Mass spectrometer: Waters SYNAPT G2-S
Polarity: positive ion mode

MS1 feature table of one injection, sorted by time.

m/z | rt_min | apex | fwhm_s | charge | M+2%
123.045 | 1.93 | 1.2e4 | 16 | - | -
255.084 | 1.93 | 1.1e4 | 26 | - | -
206.044 | 1.93 | 9.9e3 | 33 | - | -
205.097 | 1.93 | 9.7e3 | 21 | - | -
314.160 | 1.93 | 8.6e3 | 24 | - | -
286.140 | 1.93 | 7.0e3 | 17 | - | -
195.113 | 1.93 | 6.9e3 | 21 | - | -
209.129 | 1.93 | 6.9e3 | 24 | - | -
243.084 | 1.93 | 5.5e3 | 16 | - | -
198.113 | 1.93 | 5.5e3 | 16 | - | -
110.072 | 1.93 | 5.5e3 | 21 | - | -
267.134 | 1.93 | 5.0e3 | 21 | - | -
170.061 | 1.93 | 4.9e3 | 34 | - | -
116.071 | 1.93 | 4.5e3 | 34 | - | -
237.124 | 1.93 | 4.5e3 | 17 | - | -
283.128 | 1.93 | 4.1e3 | 24 | - | -
224.128 | 1.93 | 3.8e3 | 29 | - | -
213.075 | 1.93 | 3.4e3 | 21 | - | -
451.121 | 1.93 | 3.3e3 | 29 | - | -
227.090 | 1.93 | 2.9e3 | 29 | - | -
195.077 | 1.93 | 2.9e3 | 24 | - | -
211.058 | 1.99 | 1.9e5 | 12 | - | -
290.160 | 1.99 | 1.6e5 | 12 | - | -
385.146 | 1.99 | 6.9e4 | 17 | 1 | -
162.056 | 1.99 | 2.3e4 | 17 | - | -
235.108 | 1.99 | 2.0e4 | 17 | - | -
281.150 | 1.99 | 1.8e4 | 24 | - | -
213.124 | 1.99 | 1.4e4 | 17 | - | -
134.061 | 1.99 | 1.1e4 | 17 | - | -
387.161 | 1.99 | 1.0e4 | 26 | - | -
176.071 | 1.99 | 9.8e3 | 17 | - | -
352.103 | 1.99 | 7.5e3 | 34 | - | -
190.086 | 1.99 | 6.0e3 | 17 | - | -
183.113 | 1.99 | 5.8e3 | 16 | - | -
223.095 | 1.99 | 5.8e3 | 33 | - | -
163.039 | 1.99 | 5.4e3 | 21 | - | -
567.130 | 1.99 | 4.4e3 | 17 | - | -
419.151 | 1.99 | 4.3e3 | 17 | - | -
210.113 | 1.99 | 4.0e3 | 29 | - | -
236.092 | 1.99 | 3.9e3 | 33 | - | -
